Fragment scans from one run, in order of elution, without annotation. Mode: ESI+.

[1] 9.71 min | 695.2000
peakList = [(579.2896, 139), (523.3312, 107), (522.3250, 231), (521.3220, 999), (432.1729, 79), (370.1120, 86), (360.1281, 76), (346.1317, 80), (333.1743, 77), (287.7010, 85), (231.1884, 80), (224.1014, 89), (165.0294, 77), (138.9061, 72)]

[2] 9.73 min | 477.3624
peakList = [(475.1888, 687), (428.3106, 541), (403.3472, 593), (332.2180, 791), (327.1756, 541), (308.1069, 603), (256.2613, 999), (249.1681, 603), (224.0187, 531), (209.1879, 562), (130.1189, 635), (105.0057, 541), (102.0917, 812), (97.1018, 728)]

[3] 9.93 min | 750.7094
peakList = [(486.6525, 365), (485.6993, 197), (434.6886, 308), (432.6955, 348), (431.7289, 230), (430.6965, 999), (428.7000, 212), (427.7408, 282), (425.7434, 186), (378.7177, 173), (374.7321, 197), (372.7381, 413), (314.7732, 173), (258.8124, 254)]

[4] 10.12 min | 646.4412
peakList = [(589.4725, 96), (588.4876, 219), (587.4902, 351), (586.5851, 111), (586.4823, 999), (262.2635, 98), (258.8122, 110), (254.8173, 115), (253.1530, 108), (212.8318, 120), (162.0705, 108), (124.0838, 98), (117.0882, 98), (103.0692, 100)]

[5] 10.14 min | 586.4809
peakList = [(586.4779, 999), (584.5455, 131), (549.8988, 119), (433.4100, 111), (393.2384, 115), (372.7213, 119), (273.0964, 131), (265.9786, 125), (246.9886, 117), (183.1205, 111), (177.0068, 117), (176.0692, 133), (155.1016, 111), (109.0984, 113)]

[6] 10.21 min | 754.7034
peakList = [(489.6855, 309), (488.6534, 879), (487.6893, 292), (486.6598, 601), (485.6986, 278), (436.7058, 268), (434.6867, 999), (432.6911, 975), (430.6962, 968), (428.7050, 396), (380.7900, 227), (376.7289, 297), (372.7371, 389), (254.8226, 338)]

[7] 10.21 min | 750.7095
peakList = [(488.6503, 205), (486.7298, 131), (486.6526, 180), (485.6885, 227), (432.6914, 478), (430.6961, 999), (429.7400, 139), (428.6971, 245), (425.7449, 140), (376.7310, 226), (374.7365, 642), (372.7378, 390), (370.7386, 224), (256.8220, 137)]

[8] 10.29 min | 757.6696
peakList = [(548.6072, 244), (546.6140, 696), (492.6552, 423), (490.6541, 999), (488.6539, 485), (486.6627, 395), (434.6915, 328), (432.6974, 369), (430.7029, 308), (428.7022, 209), (374.7332, 230), (372.7422, 342), (370.7468, 207), (258.8170, 237)]

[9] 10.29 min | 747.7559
peakList = [(481.7051, 268), (480.7443, 475), (430.6969, 999), (429.7292, 361), (428.7019, 430), (427.7406, 564), (425.7466, 533), (423.7521, 263), (422.7861, 274), (376.7298, 357), (374.7353, 569), (372.7408, 559), (370.7436, 519), (258.8224, 216)]

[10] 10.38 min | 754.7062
peakList = [(541.6624, 200), (490.6517, 527), (488.6582, 892), (487.6922, 313), (486.6538, 363), (485.6972, 288), (436.6859, 241), (434.6868, 797), (432.6932, 999), (430.7004, 470), (374.7364, 304), (372.7416, 443), (256.8173, 422), (254.8224, 404)]

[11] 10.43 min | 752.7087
peakList = [(488.6547, 855), (487.6956, 284), (486.6597, 582), (434.6883, 515), (432.6966, 659), (430.6975, 999), (429.7295, 584), (428.6973, 861), (376.7332, 377), (374.7361, 405), (372.7379, 398), (370.7360, 333), (258.8166, 363), (254.8211, 317)]

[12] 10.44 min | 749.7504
peakList = [(486.6597, 230), (485.6906, 210), (483.7016, 291), (434.6894, 309), (432.6934, 519), (430.6945, 999), (429.7332, 372), (428.7016, 633), (427.7370, 451), (425.7402, 366), (374.7345, 496), (372.7382, 613), (371.7752, 266), (254.8210, 507)]

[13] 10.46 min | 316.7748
peakList = [(315.1757, 872), (276.1456, 900), (249.2766, 999), (242.0948, 802), (233.1080, 872), (232.1241, 985), (231.1273, 830), (214.1029, 859), (213.1122, 816), (198.8662, 830), (187.0328, 830), (180.1433, 900), (140.9047, 760), (96.0385, 760)]

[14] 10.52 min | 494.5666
peakList = [(494.5652, 999), (441.4422, 182), (420.2274, 119), (399.8609, 150), (309.1076, 111), (298.3621, 105), (270.3247, 154), (258.8237, 127), (242.2782, 127), (226.0999, 103), (152.9994, 103), (147.0176, 103), (138.9069, 127), (121.0096, 125)]

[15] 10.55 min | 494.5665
peakList = [(494.5640, 999), (483.8505, 121), (380.2329, 111), (349.9482, 101), (337.3168, 111), (317.1707, 111), (284.2993, 109), (270.3188, 186), (183.0559, 119), (152.9994, 132), (125.0921, 134), (117.0237, 113), (107.0834, 136), (81.0341, 145)]

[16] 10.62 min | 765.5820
peakList = [(606.5746, 636), (604.5664, 518), (552.6017, 305), (550.6103, 999), (548.6090, 559), (488.6568, 798), (446.6723, 302), (436.6780, 371), (432.6978, 657), (430.6936, 734), (428.7002, 308), (258.8131, 389), (256.8170, 397), (254.8230, 440)]

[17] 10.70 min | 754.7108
peakList = [(490.6505, 320), (488.6532, 999), (487.6909, 233), (486.6566, 348), (485.6997, 155), (483.6939, 194), (436.6847, 288), (434.6902, 421), (432.6909, 490), (430.6965, 399), (428.6972, 153), (374.7315, 243), (372.7396, 381), (254.8200, 235)]

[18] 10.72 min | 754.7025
peakList = [(546.6060, 149), (492.6532, 321), (489.6874, 135), (488.7091, 123), (488.6578, 736), (486.6539, 484), (485.6985, 175), (434.6902, 534), (432.6911, 999), (430.6940, 544), (428.6966, 132), (372.7384, 228), (256.8172, 235), (254.8245, 300)]

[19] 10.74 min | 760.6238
peakList = [(550.6093, 345), (548.6107, 620), (546.6145, 769), (492.6518, 853), (490.6514, 497), (488.6544, 450), (434.6937, 337), (432.6922, 588), (430.6912, 999), (428.6982, 335), (372.7349, 348), (370.7390, 301), (256.8193, 479), (254.8233, 481)]

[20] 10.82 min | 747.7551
peakList = [(483.6972, 593), (432.6938, 285), (430.7681, 201), (430.6960, 971), (428.6974, 362), (427.7394, 635), (425.7407, 628), (423.7407, 290), (422.7825, 275), (376.7350, 364), (374.7370, 479), (372.7372, 999), (370.7378, 360), (258.8259, 198)]

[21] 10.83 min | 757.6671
peakList = [(548.6117, 202), (546.6138, 396), (544.6223, 226), (490.6529, 999), (488.6583, 685), (487.6918, 179), (486.6603, 362), (434.6943, 298), (432.6961, 365), (430.6958, 389), (376.7345, 262), (374.7398, 269), (372.7388, 305), (256.8212, 565)]

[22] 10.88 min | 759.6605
peakList = [(550.6084, 277), (548.6069, 472), (546.6141, 606), (544.6147, 254), (490.6503, 999), (488.6556, 527), (486.6606, 154), (441.3012, 139), (438.6821, 193), (434.6904, 225), (432.6931, 361), (430.6986, 338), (256.8228, 239), (254.8278, 143)]

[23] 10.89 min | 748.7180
peakList = [(483.7055, 275), (432.6938, 747), (431.7188, 268), (430.6963, 999), (429.7281, 249), (428.6985, 369), (425.7420, 356), (423.7412, 173), (376.7305, 332), (374.7362, 742), (372.7355, 472), (371.7785, 239), (258.8132, 255), (196.8627, 199)]

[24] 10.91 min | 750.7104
peakList = [(488.6534, 305), (486.6546, 613), (485.6964, 242), (483.6936, 297), (434.6875, 335), (432.6920, 999), (430.6949, 799), (429.7319, 310), (428.6969, 380), (427.7356, 457), (376.7310, 493), (374.7345, 619), (372.7357, 547), (370.7395, 242)]

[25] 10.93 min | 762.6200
peakList = [(550.6045, 553), (548.6122, 999), (546.6148, 527), (490.6516, 369), (488.6580, 500), (486.6561, 604), (434.6883, 414), (432.6929, 668), (430.6970, 444), (388.7103, 348), (372.7322, 704), (316.7750, 322), (314.7769, 303), (256.8199, 350)]

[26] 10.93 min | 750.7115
peakList = [(536.6960, 195), (488.6530, 260), (486.6583, 221), (485.6979, 248), (483.6962, 321), (434.6894, 251), (432.6955, 925), (430.6968, 999), (428.6986, 534), (374.7344, 644), (373.7762, 191), (372.7406, 225), (370.7382, 284), (254.8206, 258)]

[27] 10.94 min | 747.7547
peakList = [(483.6916, 298), (480.7443, 382), (478.7450, 347), (432.6936, 280), (430.6974, 394), (428.7008, 573), (427.7391, 506), (425.7376, 347), (376.7256, 485), (374.7340, 989), (372.7372, 999), (370.7402, 321), (254.8206, 296), (198.8614, 294)]

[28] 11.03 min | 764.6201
peakList = [(608.5696, 316), (606.5665, 450), (604.5728, 316), (552.6047, 414), (550.6087, 746), (548.6124, 999), (546.6149, 969), (490.6520, 453), (488.6584, 406), (434.6897, 508), (432.6938, 659), (376.7340, 324), (372.7378, 368), (254.8227, 577)]

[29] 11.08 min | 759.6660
peakList = [(550.6142, 284), (548.6129, 999), (546.6160, 871), (543.6541, 263), (490.6543, 589), (488.6579, 647), (486.6596, 254), (434.6898, 365), (432.6929, 653), (430.6932, 762), (376.7331, 288), (372.7347, 348), (256.8220, 525), (200.8618, 254)]

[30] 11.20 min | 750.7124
peakList = [(488.6570, 235), (486.6591, 395), (485.6968, 224), (483.6953, 260), (434.6924, 240), (432.6961, 974), (431.7306, 157), (430.6985, 999), (429.7380, 176), (428.6996, 488), (427.7403, 320), (376.7305, 278), (374.7363, 342), (372.7376, 376)]

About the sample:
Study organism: Porites
Acquired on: maXis
Method: maXis QTOF
Project: Coral Interface Metabolomics
Keywords: Coral
